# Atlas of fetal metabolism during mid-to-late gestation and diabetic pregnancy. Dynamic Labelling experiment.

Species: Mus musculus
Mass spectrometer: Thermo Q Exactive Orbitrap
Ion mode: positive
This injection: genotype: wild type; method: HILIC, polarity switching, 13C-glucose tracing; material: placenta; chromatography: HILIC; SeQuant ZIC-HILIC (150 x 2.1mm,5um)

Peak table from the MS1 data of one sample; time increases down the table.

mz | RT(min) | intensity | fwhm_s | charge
334.960 | 13.15 | 3.8e3 | 83 | -
445.163 | 13.15 | 3.5e3 | 97 | -
118.091 | 13.15 | 3.1e3 | 59 | -
193.094 | 13.21 | 6.0e4 | 110 | 1
95.086 | 13.21 | 3.6e4 | 359 | -
261.120 | 13.21 | 1.2e4 | 110 | -
251.054 | 13.21 | 5.6e3 | 127 | -
295.972 | 13.21 | 5.2e3 | 97 | -
118.082 | 13.21 | 3.4e3 | 127 | -
124.937 | 13.27 | 5.4e3 | 157 | -
124.076 | 13.27 | 4.6e3 | 157 | -
397.915 | 13.27 | 4.2e3 | 66 | -
300.928 | 13.33 | 8.5e3 | 143 | -
119.086 | 13.33 | 7.3e3 | 267 | -
98.984 | 13.33 | 3.5e3 | 90 | -
212.128 | 13.33 | 3.4e3 | 17 | -
212.074 | 13.33 | 3.2e3 | 21 | -
200.164 | 13.33 | 2.9e3 | 56 | -
318.938 | 13.39 | 1.9e4 | 143 | -
112.109 | 13.39 | 8.5e3 | 163 | -
202.068 | 13.39 | 7.7e3 | 180 | -
83.086 | 13.39 | 3.4e3 | 131 | -
504.859 | 13.39 | 3.1e3 | 32 | -
240.170 | 13.39 | 2.8e3 | 45 | -
304.899 | 13.44 | 1.8e4 | 153 | 1
383.875 | 13.44 | 4.0e3 | 104 | -
168.138 | 13.44 | 3.9e3 | 31 | -
138.091 | 13.44 | 3.1e3 | 24 | -
346.981 | 13.50 | 3.2e3 | 35 | -
126.103 | 13.50 | 2.8e3 | 42 | -
186.185 | 13.50 | 2.7e3 | 21 | -
338.907 | 13.56 | 6.3e3 | 143 | -
312.943 | 13.56 | 3.8e3 | 101 | -
120.048 | 13.56 | 2.6e3 | 49 | -
400.886 | 13.62 | 7.8e3 | 157 | -
317.942 | 13.62 | 5.6e3 | 140 | -
438.883 | 13.62 | 4.1e3 | 104 | -
474.892 | 13.62 | 3.6e3 | 83 | -
206.067 | 13.62 | 3.4e3 | 32 | -
299.931 | 13.62 | 2.7e3 | 49 | -
129.127 | 13.62 | 2.6e3 | 21 | -
334.910 | 13.68 | 6.5e3 | 143 | -
179.990 | 13.68 | 6.0e3 | 173 | -
251.978 | 13.68 | 3.4e3 | 101 | -
324.898 | 13.68 | 3.3e3 | 100 | -
165.091 | 13.68 | 2.9e3 | 52 | -
335.944 | 13.73 | 4.3e3 | 104 | -
454.868 | 13.73 | 4.3e3 | 107 | -
108.045 | 13.73 | 3.4e3 | 140 | -
321.913 | 13.73 | 2.9e3 | 59 | -
155.118 | 13.73 | 2.7e3 | 70 | -
663.966 | 13.73 | 2.6e3 | 24 | -
81.045 | 13.73 | 2.5e3 | 35 | -
233.967 | 13.80 | 2.3e4 | 146 | -
311.944 | 13.80 | 2.2e4 | 137 | -
375.936 | 13.80 | 1.1e4 | 140 | -
300.194 | 13.80 | 3.9e3 | 114 | -
621.317 | 13.80 | 3.8e3 | 56 | -
556.852 | 13.80 | 3.6e3 | 87 | -
496.868 | 13.80 | 3.6e3 | 77 | -
200.128 | 13.80 | 2.6e3 | 25 | -
260.906 | 13.80 | 2.5e3 | 31 | -
280.983 | 13.85 | 5.6e3 | 133 | -
317.933 | 13.85 | 3.9e3 | 63 | -
136.087 | 13.85 | 3.7e3 | 52 | -
634.829 | 13.85 | 3.3e3 | 32 | -
130.123 | 13.85 | 3.0e3 | 94 | -
143.070 | 13.85 | 3.0e3 | 107 | -
312.899 | 13.85 | 2.9e3 | 41 | -
151.086 | 13.85 | 2.9e3 | 56 | -
214.179 | 13.85 | 2.9e3 | 49 | -
398.850 | 13.85 | 2.2e3 | 28 | -
87.044 | 13.91 | 3.0e3 | 38 | -
131.118 | 13.91 | 2.5e3 | 45 | -
152.107 | 13.91 | 2.4e3 | 21 | -
257.967 | 13.97 | 1.2e4 | 143 | -
174.001 | 13.97 | 1.2e4 | 167 | -
149.096 | 13.97 | 3.2e3 | 24 | -
103.123 | 13.97 | 3.0e3 | 42 | -
143.039 | 14.03 | 4.5e4 | 206 | -
274.943 | 14.03 | 2.5e4 | 127 | -
352.920 | 14.03 | 2.2e4 | 136 | 1
197.017 | 14.03 | 1.2e4 | 163 | -
212.081 | 14.03 | 1.2e4 | 129 | -
256.983 | 14.03 | 1.0e4 | 143 | -
256.933 | 14.03 | 6.0e3 | 124 | -
545.997 | 14.03 | 3.9e3 | 114 | -
171.101 | 14.03 | 3.7e3 | 124 | -
376.899 | 14.03 | 3.5e3 | 48 | -
231.134 | 14.03 | 3.2e3 | 84 | -
102.128 | 14.03 | 3.1e3 | 94 | -
256.263 | 14.03 | 2.9e3 | 59 | -
463.145 | 14.03 | 2.6e3 | 31 | -
351.936 | 14.08 | 1.7e4 | 120 | -
452.879 | 14.08 | 1.5e4 | 114 | -
297.959 | 14.08 | 1.2e4 | 140 | -
278.902 | 14.08 | 1.2e4 | 124 | -
250.994 | 14.08 | 4.5e3 | 90 | -
305.040 | 14.08 | 3.2e3 | 38 | -
113.090 | 14.08 | 3.0e3 | 121 | -
198.001 | 14.14 | 1.8e4 | 157 | -
199.144 | 14.14 | 4.4e3 | 160 | -
92.071 | 14.14 | 2.4e3 | 32 | -
101.079 | 14.14 | 2.4e3 | 35 | -
171.120 | 14.14 | 2.3e3 | 42 | -
378.899 | 14.20 | 1.1e4 | 136 | -
322.909 | 14.20 | 9.3e3 | 153 | -
203.052 | 14.20 | 3.5e3 | 97 | -
278.202 | 14.20 | 3.2e3 | 74 | -
195.138 | 14.20 | 3.0e3 | 133 | -
140.959 | 14.26 | 8.4e3 | 160 | -
218.936 | 14.26 | 8.3e3 | 147 | -
273.959 | 14.26 | 8.1e3 | 127 | -
404.858 | 14.26 | 7.5e3 | 124 | -
390.876 | 14.26 | 6.1e3 | 114 | -
224.127 | 14.26 | 3.2e3 | 48 | -
212.105 | 14.31 | 2.9e4 | 75 | -
215.076 | 14.31 | 6.0e3 | 173 | -
116.082 | 14.31 | 6.0e3 | 24 | -
210.185 | 14.31 | 2.9e3 | 55 | -
111.092 | 14.31 | 2.6e3 | 38 | -
216.066 | 14.31 | 2.5e3 | 14 | -
297.925 | 14.37 | 2.7e3 | 34 | -
165.127 | 14.37 | 2.2e3 | 17 | -
244.932 | 14.43 | 1.5e4 | 160 | -
438.840 | 14.43 | 1.3e4 | 83 | -
300.884 | 14.43 | 8.7e3 | 83 | -
160.901 | 14.43 | 6.6e3 | 117 | -
219.983 | 14.43 | 6.2e3 | 123 | -
240.918 | 14.43 | 5.4e3 | 121 | -
206.067 | 14.43 | 3.0e3 | 45 | -
374.902 | 14.49 | 3.9e4 | 108 | 1
378.874 | 14.49 | 8.5e3 | 44 | -
196.967 | 14.49 | 8.0e3 | 144 | -
360.863 | 14.49 | 6.6e3 | 59 | -
382.845 | 14.49 | 4.1e3 | 24 | -
426.839 | 14.49 | 3.9e3 | 41 | -
202.885 | 14.49 | 3.7e3 | 55 | -
169.133 | 14.49 | 3.3e3 | 121 | -
99.081 | 14.49 | 3.1e3 | 59 | -
95.061 | 14.54 | 7.5e4 | 24 | -
164.930 | 14.54 | 4.2e4 | 147 | -
296.925 | 14.54 | 2.7e4 | 62 | -
242.907 | 14.54 | 8.8e3 | 163 | -
422.864 | 14.54 | 8.8e3 | 48 | -
344.891 | 14.54 | 7.8e3 | 117 | -
444.847 | 14.54 | 6.0e3 | 44 | -
460.822 | 14.54 | 5.7e3 | 58 | -
326.881 | 14.54 | 5.6e3 | 62 | -
243.936 | 14.54 | 4.8e3 | 87 | -
141.138 | 14.54 | 4.6e3 | 38 | -
322.866 | 14.54 | 3.9e3 | 27 | -
129.139 | 14.54 | 3.3e3 | 67 | -
346.880 | 14.54 | 3.1e3 | 55 | -
158.165 | 14.60 | 9.0e4 | 44 | 1
109.101 | 14.60 | 4.4e4 | 156 | -
218.948 | 14.60 | 1.6e4 | 63 | -
266.914 | 14.60 | 1.5e4 | 47 | -
366.871 | 14.60 | 7.8e3 | 57 | -
264.889 | 14.60 | 5.1e3 | 62 | -
466.828 | 14.60 | 4.8e3 | 24 | -
306.907 | 14.60 | 4.6e3 | 24 | -
242.878 | 14.60 | 3.9e3 | 21 | -
186.912 | 14.66 | 3.3e4 | 53 | -
357.989 | 14.66 | 1.1e4 | 50 | -
202.933 | 14.66 | 9.9e3 | 57 | -
400.856 | 14.66 | 8.8e3 | 34 | -
422.838 | 14.66 | 5.5e3 | 43 | -
265.918 | 14.66 | 4.7e3 | 44 | -
115.123 | 14.66 | 4.3e3 | 54 | -
550.811 | 14.66 | 3.8e3 | 46 | -
200.128 | 14.66 | 3.2e3 | 41 | -
255.068 | 14.66 | 2.6e3 | 27 | -
226.904 | 14.71 | 2.7e4 | 53 | -
332.868 | 14.71 | 1.2e4 | 50 | -
300.897 | 14.71 | 9.7e3 | 47 | -
362.897 | 14.71 | 8.4e3 | 50 | -
402.015 | 14.71 | 6.1e3 | 57 | -
288.896 | 14.71 | 5.0e3 | 37 | -
578.800 | 14.71 | 4.6e3 | 40 | -
488.809 | 14.71 | 4.2e3 | 40 | -
460.839 | 14.71 | 4.2e3 | 33 | -
204.922 | 14.71 | 4.2e3 | 43 | -
572.792 | 14.71 | 4.0e3 | 24 | -
207.972 | 14.71 | 3.1e3 | 27 | -
186.149 | 14.71 | 3.0e3 | 86 | -
186.185 | 14.71 | 2.8e3 | 38 | -
362.022 | 14.77 | 1.1e4 | 57 | -
317.996 | 14.77 | 9.6e3 | 57 | -
128.958 | 14.77 | 8.9e3 | 30 | -
240.930 | 14.77 | 7.2e3 | 47 | -
467.986 | 14.77 | 6.0e3 | 47 | -
482.821 | 14.77 | 5.1e3 | 39 | -
262.912 | 14.77 | 4.5e3 | 36 | -
158.096 | 14.77 | 3.2e3 | 82 | -
423.960 | 14.82 | 7.0e3 | 50 | -
322.879 | 14.82 | 6.5e3 | 40 | -
354.209 | 14.82 | 4.0e3 | 44 | -
116.107 | 14.82 | 4.0e3 | 154 | -
594.773 | 14.82 | 3.9e3 | 36 | -
